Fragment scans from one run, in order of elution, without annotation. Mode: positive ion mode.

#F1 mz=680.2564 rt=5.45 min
Top [50-100%]: 365.1372. High [20-50%]: 337.1045. Mid [5-20%]: 366.1405 / 338.1102 / 339.1086 / 604.9991. Low [0-5%]: 384.9334 / 270.8990 / 321.2035 / 441.0075 / 117.9800 / 369.0740 / 655.5078 / 368.7265 / 630.8326 / 365.0884 / 531.0488 / 596.0505 / 587.0214 / 396.1109 / 506.9245 / 290.8655 / 366.0920 / 224.9503 / 340.0260 / 363.2068 / 364.8197 / 158.9079.

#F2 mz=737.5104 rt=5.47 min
Top [50-100%]: 737.5016. Mid [5-20%]: 164.9341 / 231.0634 / 725.0334 / 671.9958 / 366.7914 / 400.7021 / 512.2454 / 535.3336 / 124.0865 / 317.1382 / 477.5706 / 242.9964 / 438.8762 / 617.0256 / 734.0259 / 566.1192 / 710.8908. Low [0-5%]: 393.1828 / 530.7512 / 734.3389 / 142.9543 / 355.1985 / 552.9323 / 647.0659 / 649.0435 / 660.9209 / 683.9263.

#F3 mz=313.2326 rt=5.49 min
Top [50-100%]: 149.0599. Mid [5-20%]: 105.0327 / 313.2318 / 150.0641. Low [0-5%]: 285.0657 / 149.0165 / 77.0412 / 169.9526 / 136.9301 / 172.9537 / 295.2448.

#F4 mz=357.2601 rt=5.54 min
Top [50-100%]: 357.2606. High [20-50%]: 163.0751 / 355.2815. Mid [5-20%]: 113.0193 / 296.3339 / 314.8681 / 149.0632 / 266.2959 / 272.8528 / 292.8671 / 274.9833 / 168.0263 / 140.0678 / 341.2082 / 334.0008 / 250.9473 / 265.2536 / 296.2758 / 330.8946 / 275.0097 / 285.0545 / 328.8807 / 168.1101 / 228.9007.

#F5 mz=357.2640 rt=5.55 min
Top [50-100%]: 357.2601. Mid [5-20%]: 163.0820 / 201.0518 / 164.9388 / 355.2856 / 105.0323 / 177.0058 / 246.8904 / 250.9150 / 252.9234 / 297.0843 / 260.8509 / 314.8914.

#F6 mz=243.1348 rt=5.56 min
Top [50-100%]: 243.1366. Mid [5-20%]: 191.9267 / 131.0146 / 100.9718 / 128.1469 / 219.9613 / 228.2085 / 155.1038 / 197.9969 / 219.0162 / 231.0573. Low [0-5%]: 85.1049 / 186.9244.

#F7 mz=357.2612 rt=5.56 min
Top [50-100%]: 357.2587. High [20-50%]: 355.2787. Mid [5-20%]: 163.0807 / 312.0118 / 317.8937 / 105.0339 / 228.8158 / 167.0898 / 226.9845 / 114.0213 / 296.8812 / 255.9420 / 332.2764 / 335.8196. Low [0-5%]: 273.2552.

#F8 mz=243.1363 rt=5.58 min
Top [50-100%]: 243.1350. Mid [5-20%]: 85.1007 / 227.1814 / 213.9822 / 83.0216 / 179.1207 / 238.7295 / 179.9862. Low [0-5%]: 195.9275.

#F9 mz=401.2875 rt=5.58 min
Top [50-100%]: 401.2907. Mid [5-20%]: 399.0760 / 138.0580 / 174.9314 / 163.0682 / 266.8905 / 217.0385 / 260.9616 / 107.9677 / 273.8462 / 105.0760 / 314.8720 / 353.0603 / 360.9342 / 149.0626 / 179.0039 / 344.9162 / 142.9499 / 149.9601 / 215.0139 / 260.9850. Low [0-5%]: 132.9296 / 399.3355 / 300.8905 / 359.1367 / 399.3009 / 277.0344 / 268.0483.

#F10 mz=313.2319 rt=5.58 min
Top [50-100%]: 149.0592. High [20-50%]: 313.2366. Mid [5-20%]: 105.0343. Low [0-5%]: 150.0610 / 149.0358 / 223.0637 / 79.0214 / 296.8787.

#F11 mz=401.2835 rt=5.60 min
Top [50-100%]: 401.2854. Mid [5-20%]: 215.0256 / 399.3185 / 150.0638 / 81.0708 / 355.0461 / 361.1963 / 399.0135 / 163.0673 / 129.0145 / 385.3537 / 197.0113 / 373.0943 / 87.0807 / 214.0941 / 345.0544 / 149.0541 / 359.0550 / 371.8422 / 354.8745 / 359.0296 / 398.8965 / 399.0724 / 305.1665 / 160.9919.

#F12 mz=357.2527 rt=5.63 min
Top [50-100%]: 355.2812. High [20-50%]: 211.0231 / 224.9580 / 247.1335 / 247.8706 / 157.0320 / 163.0495 / 228.8638 / 306.9174 / 255.1417. Mid [5-20%]: 308.9961 / 312.0078 / 342.2339 / 210.9007.

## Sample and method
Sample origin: Homo sapiens
Mass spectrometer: maXis
Sample: material: feces
Project: Danone fermentation study
MassIVE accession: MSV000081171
